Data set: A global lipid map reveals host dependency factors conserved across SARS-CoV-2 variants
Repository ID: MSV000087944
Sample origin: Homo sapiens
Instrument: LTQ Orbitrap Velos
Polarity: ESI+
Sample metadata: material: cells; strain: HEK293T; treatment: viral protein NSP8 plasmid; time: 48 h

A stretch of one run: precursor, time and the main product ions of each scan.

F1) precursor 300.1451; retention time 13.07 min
productMz=137.8679 h=1
productMz=251.7747 h=1
productMz=268.2642 h=1
productMz=271.1301 h=1
productMz=271.1576 h=1
productMz=282.2810 h=1
productMz=300.1454 h=100

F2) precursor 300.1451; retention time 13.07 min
productMz=74.9421 h=4
productMz=100.0835 h=6
productMz=106.0400 h=10
productMz=111.0738 h=17
productMz=129.1049 h=8
productMz=177.1767 h=1
productMz=209.0436 h=7
productMz=226.2473 h=11
productMz=227.1217 h=7
productMz=231.2454 h=8
productMz=236.2992 h=3
productMz=243.2458 h=9
productMz=264.2575 h=33
productMz=268.3303 h=100
productMz=272.1812 h=5
productMz=283.2491 h=71
productMz=284.0783 h=21

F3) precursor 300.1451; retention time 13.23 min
productMz=107.1410 h=1
productMz=114.9273 h=1
productMz=123.8661 h=1
productMz=130.0266 h=1
productMz=159.9225 h=1
productMz=268.2651 h=2
productMz=288.7800 h=1
productMz=300.1448 h=100

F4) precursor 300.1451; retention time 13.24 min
productMz=88.0654 h=6
productMz=106.1329 h=14
productMz=135.1695 h=2
productMz=177.0274 h=7
productMz=180.1642 h=13
productMz=212.1560 h=3
productMz=213.2581 h=12
productMz=219.1682 h=6
productMz=225.1561 h=4
productMz=227.0814 h=7
productMz=238.2534 h=3
productMz=254.3024 h=21
productMz=256.3023 h=19
productMz=273.1992 h=23
productMz=281.0652 h=9
productMz=282.2811 h=100
productMz=283.2888 h=63

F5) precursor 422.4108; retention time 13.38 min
productMz=139.1622 h=11
productMz=143.1063 h=5
productMz=175.1862 h=12
productMz=184.2278 h=10
productMz=218.1240 h=7
productMz=236.2780 h=9
productMz=267.2605 h=7
productMz=277.2757 h=8
productMz=288.3187 h=5
productMz=298.9946 h=11
productMz=340.9603 h=11
productMz=364.3221 h=29
productMz=369.4432 h=11
productMz=387.0514 h=9
productMz=392.0601 h=13
productMz=394.4199 h=35
productMz=404.4654 h=100
productMz=405.3864 h=52

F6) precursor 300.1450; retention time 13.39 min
productMz=113.9972 h=1
productMz=189.1816 h=1
productMz=202.0239 h=1
productMz=210.7537 h=1
productMz=235.2060 h=1
productMz=268.2629 h=1
productMz=300.1450 h=100

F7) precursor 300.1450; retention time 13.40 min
productMz=93.0490 h=4
productMz=122.9162 h=5
productMz=125.1040 h=16
productMz=132.0988 h=12
productMz=173.2084 h=14
productMz=181.1366 h=6
productMz=183.0967 h=20
productMz=199.0876 h=2
productMz=212.2484 h=15
productMz=218.0842 h=15
productMz=232.2548 h=13
productMz=264.2869 h=20
productMz=269.2884 h=14
productMz=270.2781 h=23
productMz=281.3274 h=13
productMz=282.6894 h=87
productMz=283.3079 h=100

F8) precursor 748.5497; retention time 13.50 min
productMz=184.0069 h=100
productMz=227.1424 h=3
productMz=291.2980 h=5
productMz=466.2825 h=3
productMz=476.3137 h=42
productMz=492.1161 h=2
productMz=494.3054 h=86
productMz=504.3510 h=39
productMz=522.3105 h=62
productMz=548.4052 h=2
productMz=607.5383 h=2
productMz=666.2927 h=4
productMz=688.0833 h=3
productMz=690.5787 h=3
productMz=705.8086 h=4
productMz=730.5908 h=14
productMz=731.7789 h=3
productMz=748.5418 h=6

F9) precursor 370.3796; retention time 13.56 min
productMz=123.9657 h=59
productMz=192.8465 h=53
productMz=269.0530 h=57
productMz=294.1215 h=69
productMz=323.0193 h=100

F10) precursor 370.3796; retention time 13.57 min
productMz=106.0312 h=9
productMz=120.0337 h=5
productMz=171.2149 h=4
productMz=215.1073 h=4
productMz=219.2081 h=3
productMz=227.1260 h=92
productMz=243.2481 h=5
productMz=258.1385 h=8
productMz=260.1792 h=8
productMz=286.1864 h=4
productMz=298.3723 h=8
productMz=307.3419 h=4
productMz=308.3795 h=7
productMz=309.3253 h=3
productMz=310.3666 h=41
productMz=334.4081 h=10
productMz=352.2827 h=100
productMz=353.4227 h=77

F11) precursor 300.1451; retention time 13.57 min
productMz=130.1005 h=1
productMz=228.1739 h=1
productMz=232.0166 h=1
productMz=268.2637 h=2
productMz=279.8553 h=1
productMz=282.2414 h=1
productMz=300.1450 h=100

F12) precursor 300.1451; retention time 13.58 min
productMz=71.8787 h=5
productMz=128.9845 h=15
productMz=149.0311 h=5
productMz=169.1128 h=2
productMz=178.1505 h=3
productMz=223.1531 h=3
productMz=240.9998 h=7
productMz=242.2495 h=10
productMz=244.2634 h=9
productMz=254.2530 h=13
productMz=256.2906 h=10
productMz=264.3089 h=5
productMz=273.2831 h=9
productMz=282.3067 h=100
productMz=283.2126 h=19

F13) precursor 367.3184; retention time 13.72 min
productMz=117.0925 h=72
productMz=127.1557 h=12
productMz=137.1142 h=11
productMz=152.8478 h=13
productMz=195.0773 h=10
productMz=201.1311 h=16
productMz=224.1354 h=19
productMz=229.2715 h=69
productMz=247.1298 h=24
productMz=279.2451 h=18
productMz=285.0601 h=15
productMz=292.9293 h=25
productMz=294.2872 h=19
productMz=309.2711 h=50
productMz=310.6912 h=29
productMz=325.2036 h=33
productMz=332.2979 h=40
productMz=350.3486 h=100

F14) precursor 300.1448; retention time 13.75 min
productMz=106.0657 h=1
productMz=151.1888 h=1
productMz=194.8048 h=1
productMz=202.9747 h=1
productMz=215.8811 h=1
productMz=216.2724 h=1
productMz=239.0253 h=1
productMz=242.0243 h=1
productMz=268.2616 h=2
productMz=269.3372 h=1
productMz=300.1449 h=100

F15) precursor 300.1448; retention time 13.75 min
productMz=120.1583 h=6
productMz=155.1942 h=1
productMz=197.1739 h=11
productMz=207.2404 h=13
productMz=232.0401 h=3
productMz=240.1639 h=8
productMz=258.2910 h=30
productMz=265.2776 h=23
productMz=282.2473 h=100
productMz=283.3391 h=16

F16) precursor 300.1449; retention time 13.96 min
productMz=77.0229 h=5
productMz=95.1214 h=9
productMz=111.1385 h=8
productMz=213.0528 h=12
productMz=228.1785 h=7
productMz=247.2507 h=7
productMz=256.3075 h=16
productMz=258.9278 h=10
productMz=269.0092 h=29
productMz=270.7931 h=7
productMz=271.7454 h=22
productMz=281.2187 h=3
productMz=283.3322 h=100

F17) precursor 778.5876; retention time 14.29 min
productMz=125.0000 h=1
productMz=184.0532 h=3
productMz=184.0737 h=100
productMz=185.0774 h=25
productMz=186.0781 h=10
productMz=778.5815 h=1

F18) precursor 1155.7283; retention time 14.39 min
productMz=307.1731 h=29
productMz=425.0679 h=35
productMz=473.1366 h=20
productMz=548.1295 h=34
productMz=761.5234 h=46
productMz=791.3826 h=43
productMz=799.6648 h=23
productMz=815.2772 h=27
productMz=843.6162 h=25
productMz=872.3444 h=27
productMz=928.1623 h=16
productMz=997.8740 h=35
productMz=1071.9403 h=21
productMz=1095.1029 h=70
productMz=1097.9513 h=100
productMz=1111.4161 h=32
productMz=1137.8542 h=75
productMz=1139.2740 h=28

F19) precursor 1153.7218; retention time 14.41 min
productMz=436.1743 h=26
productMz=583.4359 h=29
productMz=641.6645 h=26
productMz=682.5122 h=39
productMz=716.7407 h=56
productMz=791.6649 h=46
productMz=798.4516 h=30
productMz=844.6181 h=42
productMz=873.6056 h=28
productMz=972.7098 h=29
productMz=1043.5012 h=36
productMz=1071.5096 h=76
productMz=1072.1787 h=57
productMz=1093.5992 h=29
productMz=1095.7906 h=35
productMz=1109.6699 h=37
productMz=1135.2395 h=53
productMz=1153.7112 h=100

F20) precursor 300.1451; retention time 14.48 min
productMz=94.0136 h=21
productMz=99.1060 h=17
productMz=105.9711 h=9
productMz=157.0982 h=13
productMz=215.2338 h=4
productMz=225.2060 h=17
productMz=226.2185 h=29
productMz=238.2968 h=3
productMz=242.2491 h=61
productMz=244.1849 h=23
productMz=282.2867 h=100
productMz=283.3271 h=87

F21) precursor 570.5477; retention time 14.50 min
productMz=121.1207 h=4
productMz=123.0686 h=4
productMz=125.1059 h=3
productMz=135.1030 h=9
productMz=149.1125 h=11
productMz=151.0955 h=8
productMz=153.1463 h=4
productMz=163.1861 h=4
productMz=207.2039 h=3
productMz=225.1376 h=63
productMz=272.2585 h=100
productMz=328.3122 h=12
productMz=371.3250 h=3
productMz=496.5353 h=9
productMz=501.3239 h=6
productMz=510.0289 h=3
productMz=552.5078 h=8
productMz=553.4692 h=26

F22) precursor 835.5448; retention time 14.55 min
productMz=95.0851 h=3
productMz=120.9662 h=10
productMz=168.0268 h=23
productMz=225.2212 h=2
productMz=247.8409 h=1
productMz=266.0038 h=100
productMz=272.2955 h=2
productMz=570.5473 h=28
productMz=592.5293 h=5
productMz=670.4914 h=1

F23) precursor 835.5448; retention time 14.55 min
productMz=265.9659 h=100
productMz=266.8695 h=1
productMz=546.3281 h=2
productMz=570.5670 h=54
productMz=592.5645 h=6
productMz=593.4559 h=2
productMz=650.4969 h=1
productMz=690.5108 h=20
productMz=694.6422 h=1
productMz=736.7853 h=1
productMz=737.6724 h=9
productMz=747.7110 h=1
productMz=748.6288 h=1
productMz=777.1656 h=2

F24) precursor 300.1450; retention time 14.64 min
productMz=111.0170 h=6
productMz=113.0376 h=8
productMz=123.1596 h=6
productMz=147.0987 h=7
productMz=185.1056 h=7
productMz=225.2390 h=20
productMz=242.2438 h=11
productMz=247.1659 h=9
productMz=254.2144 h=7
productMz=259.0981 h=5
productMz=264.2850 h=10
productMz=267.2542 h=17
productMz=273.2585 h=8
productMz=278.7624 h=11
productMz=283.2523 h=100

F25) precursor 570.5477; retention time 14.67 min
productMz=121.1059 h=5
productMz=135.1227 h=6
productMz=151.1184 h=6
productMz=182.0861 h=5
productMz=225.2339 h=32
productMz=265.1769 h=9
productMz=272.2932 h=100
productMz=328.3719 h=7
productMz=341.3548 h=4
productMz=371.3509 h=15
productMz=378.7222 h=5
productMz=465.5537 h=4
productMz=496.4622 h=16
productMz=501.2729 h=5
productMz=510.5240 h=7
productMz=538.7748 h=6
productMz=552.5284 h=31
productMz=553.5085 h=37

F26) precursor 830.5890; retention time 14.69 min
productMz=283.0991 h=100
productMz=288.9577 h=22
productMz=336.1891 h=13
productMz=490.4470 h=14
productMz=549.6227 h=15
productMz=571.5327 h=41
productMz=644.7302 h=37
productMz=645.7000 h=44
productMz=731.5012 h=15
productMz=745.1095 h=23
productMz=748.0695 h=20
productMz=748.7618 h=18
productMz=751.5867 h=23
productMz=756.3196 h=17
productMz=763.0119 h=15
productMz=771.8481 h=16
productMz=794.5378 h=20
productMz=812.6011 h=33

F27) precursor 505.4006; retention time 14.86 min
productMz=123.0714 h=15
productMz=193.1725 h=13
productMz=329.2771 h=24
productMz=348.2454 h=12
productMz=350.4220 h=33
productMz=362.1075 h=34
productMz=379.2682 h=11
productMz=399.6796 h=19
productMz=400.9629 h=22
productMz=403.6871 h=16
productMz=446.5432 h=15
productMz=447.4720 h=24
productMz=462.8669 h=16
productMz=470.3886 h=25
productMz=486.5789 h=18
productMz=488.4419 h=46
productMz=496.6587 h=100
productMz=497.3336 h=13

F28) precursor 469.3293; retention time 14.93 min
productMz=242.2767 h=5
productMz=249.2985 h=4
productMz=262.9529 h=4
productMz=309.1826 h=4
productMz=327.2126 h=4
productMz=328.3977 h=5
productMz=329.3278 h=100
productMz=341.8781 h=4
productMz=348.1276 h=3
productMz=387.2933 h=7
productMz=409.3667 h=17
productMz=411.4836 h=4
productMz=423.3686 h=8
productMz=447.9720 h=7
productMz=451.3155 h=27
productMz=452.4271 h=22
productMz=459.9567 h=5
productMz=461.1692 h=4

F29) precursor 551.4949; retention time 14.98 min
productMz=121.0954 h=13
productMz=123.0454 h=27
productMz=124.1492 h=11
productMz=135.1716 h=14
productMz=136.1808 h=16
productMz=137.0684 h=18
productMz=138.1392 h=14
productMz=149.1687 h=17
productMz=219.1648 h=20
productMz=220.2481 h=23
productMz=237.1991 h=96
productMz=238.2030 h=100
productMz=239.2043 h=81
productMz=240.2235 h=53
productMz=293.2845 h=13
productMz=294.3161 h=16
productMz=476.4952 h=27
productMz=533.4238 h=12

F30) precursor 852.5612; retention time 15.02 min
productMz=154.0407 h=2
productMz=172.8077 h=1
productMz=184.0739 h=32
productMz=203.2275 h=2
productMz=241.0967 h=2
productMz=286.6880 h=2
productMz=286.9609 h=2
productMz=286.9911 h=100
productMz=305.0013 h=4
productMz=331.3870 h=2
productMz=411.8681 h=2
productMz=430.7041 h=2
productMz=435.1918 h=3
productMz=510.1820 h=2
productMz=597.2448 h=3
productMz=748.9799 h=2
productMz=765.4480 h=8
productMz=848.3143 h=1

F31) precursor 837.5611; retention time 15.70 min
productMz=184.1961 h=13
productMz=499.5954 h=14
productMz=501.4717 h=12
productMz=517.3306 h=11
productMz=556.1983 h=23
productMz=570.8257 h=15
productMz=577.7061 h=44
productMz=651.5767 h=17
productMz=652.6866 h=100
productMz=687.3629 h=12
productMz=752.6581 h=11
productMz=775.7427 h=17
productMz=777.7684 h=100
productMz=778.6683 h=37
productMz=779.6108 h=21
productMz=818.9877 h=47
productMz=819.7786 h=35
productMz=820.6098 h=13

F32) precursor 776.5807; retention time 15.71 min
productMz=183.9755 h=36
productMz=504.3260 h=49
productMz=521.0149 h=2
productMz=522.3162 h=100
productMz=593.4548 h=3
productMz=717.3754 h=17
productMz=757.8176 h=1
productMz=758.6107 h=7

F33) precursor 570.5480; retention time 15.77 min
productMz=123.0447 h=5
productMz=135.1185 h=9
productMz=137.1453 h=5
productMz=149.1859 h=6
productMz=151.1377 h=4
productMz=153.0604 h=2
productMz=158.2038 h=2
productMz=163.1014 h=3
productMz=172.1853 h=5
productMz=207.2652 h=3
productMz=223.1638 h=2
productMz=225.1995 h=45
productMz=254.2880 h=20
productMz=271.2883 h=4
productMz=272.2797 h=100
productMz=328.3335 h=9
productMz=514.5390 h=3
productMz=553.5298 h=4

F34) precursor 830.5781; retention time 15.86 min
productMz=570.7950 h=6
productMz=588.3586 h=6
productMz=645.6434 h=17
productMz=684.5501 h=5
productMz=713.5714 h=7
productMz=729.5103 h=10
productMz=743.5497 h=12
productMz=745.6914 h=19
productMz=749.7076 h=9
productMz=767.5640 h=5
productMz=770.7318 h=6
productMz=771.7502 h=17
productMz=772.6334 h=100
productMz=773.7130 h=5
productMz=780.8030 h=8
productMz=799.8357 h=7
productMz=811.9363 h=12
productMz=812.6599 h=32

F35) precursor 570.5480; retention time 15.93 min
productMz=121.0622 h=5
productMz=123.1496 h=5
productMz=125.1382 h=2
productMz=135.0882 h=11
productMz=137.1807 h=5
productMz=139.1369 h=1
productMz=149.1486 h=5
productMz=153.1244 h=4
productMz=163.1253 h=2
productMz=178.2070 h=1
productMz=207.2619 h=3
productMz=209.2411 h=1
productMz=223.2710 h=2
productMz=225.2178 h=42
productMz=254.3157 h=25
productMz=272.2916 h=100
productMz=496.5787 h=9
productMz=514.5178 h=3

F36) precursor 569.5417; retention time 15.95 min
productMz=121.1306 h=3
productMz=122.1167 h=1
productMz=123.1507 h=4
productMz=133.1088 h=1
productMz=135.1458 h=10
productMz=137.1375 h=5
productMz=140.1763 h=1
productMz=149.1558 h=6
productMz=151.1663 h=2
productMz=171.1722 h=3
productMz=182.9854 h=1
productMz=201.0790 h=1
productMz=225.2033 h=42
productMz=252.3147 h=1
productMz=271.3419 h=100
productMz=327.3598 h=10
productMz=469.4652 h=1
productMz=551.5339 h=3

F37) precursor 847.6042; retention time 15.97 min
productMz=221.9557 h=18
productMz=282.9724 h=21
productMz=353.1153 h=11
productMz=459.3406 h=6
productMz=461.2928 h=11
productMz=462.3368 h=7
productMz=564.4729 h=12
productMz=565.5968 h=19
productMz=570.5088 h=8
productMz=648.5662 h=6
productMz=673.6411 h=9
productMz=703.5741 h=7
productMz=744.6340 h=6
productMz=786.7614 h=6
productMz=788.7523 h=29
productMz=789.7024 h=100
productMz=817.6578 h=8
productMz=829.7191 h=15

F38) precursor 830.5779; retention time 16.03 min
productMz=184.1624 h=14
productMz=266.0602 h=14
productMz=283.1609 h=6
productMz=460.2821 h=6
productMz=475.3570 h=11
productMz=570.7527 h=16
productMz=575.8229 h=9
productMz=623.5876 h=8
productMz=645.6808 h=15
productMz=700.5043 h=20
productMz=743.5379 h=100
productMz=746.7031 h=8
productMz=756.8017 h=13
productMz=770.5297 h=11
productMz=771.6487 h=19
productMz=772.6705 h=17
productMz=812.4561 h=46
productMz=813.4482 h=13

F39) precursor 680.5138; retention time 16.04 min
productMz=184.0735 h=100
productMz=185.0771 h=26
productMz=186.0779 h=12

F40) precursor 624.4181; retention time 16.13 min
productMz=276.2550 h=6
productMz=312.3848 h=17
productMz=345.4029 h=6
productMz=346.2145 h=4
productMz=358.2122 h=4
productMz=369.3202 h=4
productMz=397.0157 h=5
productMz=499.5443 h=4
productMz=537.3914 h=100
productMz=540.5231 h=3
productMz=557.4232 h=4
productMz=564.7867 h=4
productMz=566.5261 h=5
productMz=591.3525 h=3
productMz=596.6356 h=10
productMz=605.6850 h=17
productMz=606.6954 h=24
productMz=607.5359 h=6

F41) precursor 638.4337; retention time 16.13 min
productMz=102.1279 h=100
productMz=146.9820 h=17
productMz=474.4655 h=3
productMz=492.4784 h=2
productMz=514.4601 h=57

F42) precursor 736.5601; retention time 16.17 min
productMz=184.0784 h=38
productMz=378.1892 h=4
productMz=464.3811 h=5
productMz=530.2809 h=4
productMz=549.6288 h=10
productMz=550.7433 h=6
productMz=551.6284 h=21
productMz=595.4369 h=100
productMz=638.4378 h=4
productMz=675.5908 h=4
productMz=677.3890 h=3
productMz=678.4924 h=24
productMz=679.4607 h=6
productMz=692.5276 h=3
productMz=693.7025 h=7
productMz=706.8756 h=10
productMz=718.5110 h=97
productMz=719.4557 h=14

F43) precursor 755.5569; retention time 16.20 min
productMz=95.0857 h=6
productMz=97.1013 h=3
productMz=111.1173 h=3
productMz=121.1014 h=2
productMz=146.9822 h=3
productMz=184.0736 h=78
productMz=185.0773 h=11
productMz=225.2212 h=7
productMz=272.2965 h=9
productMz=299.2590 h=6
productMz=312.2551 h=3
productMz=346.3354 h=3
productMz=359.3299 h=6
productMz=514.4623 h=10
productMz=570.5482 h=100
productMz=638.4482 h=12
productMz=642.3611 h=2
productMz=755.5610 h=15

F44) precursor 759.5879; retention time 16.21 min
productMz=433.3218 h=8
productMz=447.2854 h=9
productMz=503.1436 h=4
productMz=505.2328 h=4
productMz=518.5254 h=4
productMz=571.5864 h=5
productMz=572.6527 h=9
productMz=573.7538 h=6
productMz=574.7537 h=21
productMz=642.6985 h=5
productMz=699.5894 h=10
productMz=700.4894 h=23
productMz=701.5365 h=100
productMz=702.6639 h=6
productMz=715.5948 h=4
productMz=740.8241 h=6
productMz=741.6743 h=11
productMz=742.5355 h=5

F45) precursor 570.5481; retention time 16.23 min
productMz=121.1209 h=5
productMz=123.0991 h=5
productMz=125.0656 h=2
productMz=135.0922 h=10
productMz=137.1583 h=5
productMz=149.1361 h=8
productMz=163.2042 h=4
productMz=167.1940 h=1
productMz=207.2555 h=4
productMz=212.2538 h=2
productMz=225.1699 h=44
productMz=226.1298 h=1
productMz=253.3176 h=3
productMz=254.3074 h=25
productMz=272.3084 h=100
productMz=299.2943 h=1
productMz=328.3689 h=12
productMz=514.6146 h=3

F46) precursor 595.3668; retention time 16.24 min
productMz=141.1837 h=14
productMz=229.0911 h=13
productMz=281.3434 h=13
productMz=311.2816 h=39
productMz=316.2611 h=13
productMz=327.3686 h=20
productMz=332.1425 h=21
productMz=346.1933 h=13
productMz=409.1929 h=27
productMz=457.3774 h=36
productMz=507.3942 h=18
productMz=508.6089 h=23
productMz=523.6579 h=19
productMz=535.4601 h=29
productMz=536.5024 h=39
productMz=564.1642 h=34
productMz=576.5099 h=70
productMz=577.5662 h=100

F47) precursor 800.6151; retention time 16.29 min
productMz=124.9375 h=6
productMz=142.9484 h=3
productMz=184.0734 h=23
productMz=229.9790 h=3
productMz=324.0617 h=3
productMz=340.2934 h=10
productMz=423.1876 h=6
productMz=424.1929 h=4
productMz=459.2476 h=9
productMz=460.2497 h=15
productMz=461.2527 h=12
productMz=462.2580 h=4
productMz=470.2637 h=15
productMz=471.2668 h=5
productMz=570.5515 h=4
productMz=617.4557 h=5
productMz=712.4885 h=100
productMz=713.4908 h=82

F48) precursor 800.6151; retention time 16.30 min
productMz=184.0395 h=1
productMz=231.0490 h=4
productMz=459.2249 h=11
productMz=460.2549 h=15
productMz=461.2453 h=12
productMz=462.3383 h=3
productMz=511.2487 h=3
productMz=570.6219 h=5
productMz=601.5847 h=3
productMz=617.5216 h=2
productMz=645.6275 h=1
productMz=646.5916 h=3
productMz=712.5276 h=100
productMz=713.5202 h=66
productMz=740.6339 h=5
productMz=741.6129 h=10
productMz=781.6357 h=5
productMz=782.5941 h=4

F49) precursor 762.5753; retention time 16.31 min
productMz=128.9674 h=3
productMz=134.0585 h=4
productMz=184.0736 h=100
productMz=192.0038 h=4
productMz=195.0028 h=17
productMz=291.3658 h=4
productMz=342.8183 h=4
productMz=395.8996 h=4
productMz=405.4143 h=4
productMz=442.9399 h=4
productMz=521.9703 h=4
productMz=587.0987 h=4
productMz=645.8249 h=3
productMz=676.7064 h=4
productMz=690.5754 h=4
productMz=734.2914 h=4
productMz=734.6172 h=4
productMz=750.2744 h=4

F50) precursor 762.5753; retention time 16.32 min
productMz=184.1492 h=37
productMz=194.9845 h=11
productMz=476.4462 h=6
productMz=506.0703 h=9
productMz=510.2646 h=5
productMz=522.4910 h=10
productMz=568.7426 h=6
productMz=575.8049 h=9
productMz=577.6898 h=38
productMz=610.8864 h=7
productMz=621.5749 h=43
productMz=639.6159 h=6
productMz=702.5170 h=6
productMz=703.6165 h=5
productMz=704.6140 h=100
productMz=719.6776 h=7
productMz=743.8834 h=9
productMz=744.7183 h=32

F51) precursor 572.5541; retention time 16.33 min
productMz=121.1322 h=6
productMz=122.1301 h=5
productMz=123.1454 h=10
productMz=135.1081 h=13
productMz=136.1618 h=7
productMz=137.1060 h=8
productMz=149.1788 h=8
productMz=150.1958 h=7
productMz=151.1645 h=5
productMz=158.1798 h=7
productMz=225.2263 h=52
productMz=226.2206 h=37
productMz=254.2808 h=13
productMz=272.3297 h=86
productMz=273.3369 h=100
productMz=328.3432 h=9
productMz=329.3873 h=16
productMz=498.5817 h=9

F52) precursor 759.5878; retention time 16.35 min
productMz=184.1672 h=13
productMz=194.9886 h=23
productMz=281.0879 h=57
productMz=344.2842 h=31
productMz=397.2623 h=65
productMz=433.4318 h=38
productMz=493.6777 h=15
productMz=569.5485 h=13
productMz=570.5565 h=7
productMz=572.4346 h=100
productMz=574.8307 h=8
productMz=587.5332 h=19
productMz=683.6332 h=8
productMz=700.6818 h=31
productMz=722.6810 h=33
productMz=725.5475 h=20
productMz=742.7120 h=11

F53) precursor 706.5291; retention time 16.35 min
productMz=155.0105 h=1
productMz=184.0444 h=2
productMz=184.0533 h=2
productMz=184.0737 h=100
productMz=185.0772 h=27
productMz=186.0780 h=12
productMz=706.5378 h=2

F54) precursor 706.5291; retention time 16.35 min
productMz=184.0342 h=100
productMz=185.0483 h=34
productMz=186.0613 h=15

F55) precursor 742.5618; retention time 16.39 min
productMz=98.1323 h=2
productMz=103.8472 h=3
productMz=130.1091 h=2
productMz=152.0224 h=2
productMz=162.9559 h=40
productMz=168.8158 h=2
productMz=184.0735 h=100
productMz=190.0898 h=2
productMz=204.0503 h=2
productMz=319.7277 h=2
productMz=336.2171 h=2
productMz=367.6581 h=2
productMz=521.4620 h=9
productMz=591.1580 h=2
productMz=597.3318 h=2
productMz=604.1238 h=3
productMz=663.7393 h=2
productMz=683.4024 h=15

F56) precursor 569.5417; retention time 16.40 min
productMz=121.0609 h=5
productMz=123.1350 h=4
productMz=125.0707 h=3
productMz=135.1559 h=9
productMz=137.1481 h=4
productMz=151.1482 h=2
productMz=153.0318 h=3
productMz=157.1465 h=3
productMz=163.2089 h=3
productMz=171.2146 h=3
productMz=185.2399 h=2
productMz=207.2632 h=5
productMz=225.1858 h=39
productMz=271.2825 h=100
productMz=283.2307 h=3
productMz=327.3564 h=15
productMz=513.7129 h=3
productMz=551.1443 h=2

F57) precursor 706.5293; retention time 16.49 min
productMz=184.0648 h=100
productMz=185.0679 h=29
productMz=186.0442 h=13

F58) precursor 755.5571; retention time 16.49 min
productMz=90.0217 h=2
productMz=95.0855 h=5
productMz=170.8983 h=2
productMz=184.0738 h=100
productMz=185.0777 h=13
productMz=207.0542 h=2
productMz=225.2244 h=2
productMz=238.9652 h=2
productMz=272.2965 h=7
productMz=299.2578 h=3
productMz=359.3291 h=5
productMz=471.6880 h=2
productMz=554.8168 h=2
productMz=570.5482 h=62
productMz=644.1999 h=2
productMz=704.4948 h=2
productMz=724.1156 h=2
productMz=755.5579 h=5

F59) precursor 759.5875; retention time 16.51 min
productMz=341.1815 h=6
productMz=433.3631 h=19
productMz=447.3766 h=30
productMz=478.2676 h=7
productMz=504.2794 h=10
productMz=571.7663 h=9
productMz=572.6328 h=6
productMz=573.6614 h=11
productMz=574.7200 h=10
productMz=576.6415 h=23
productMz=618.6564 h=20
productMz=635.6533 h=36
productMz=700.5541 h=100
productMz=701.6298 h=11
productMz=715.8636 h=6
productMz=716.6688 h=13
productMz=740.8950 h=9
productMz=741.7909 h=37

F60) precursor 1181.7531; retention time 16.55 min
productMz=449.2509 h=45
productMz=572.4016 h=31
productMz=574.2043 h=30
productMz=617.4866 h=44
productMz=709.3848 h=51
productMz=726.6094 h=100
productMz=727.5729 h=40
productMz=735.6305 h=30
productMz=884.2183 h=40
productMz=1026.0813 h=52
productMz=1094.6295 h=66
productMz=1096.6826 h=35
productMz=1097.7025 h=30
productMz=1099.9150 h=59
productMz=1101.7570 h=69
productMz=1123.0107 h=81
productMz=1129.7598 h=58
productMz=1163.7980 h=50
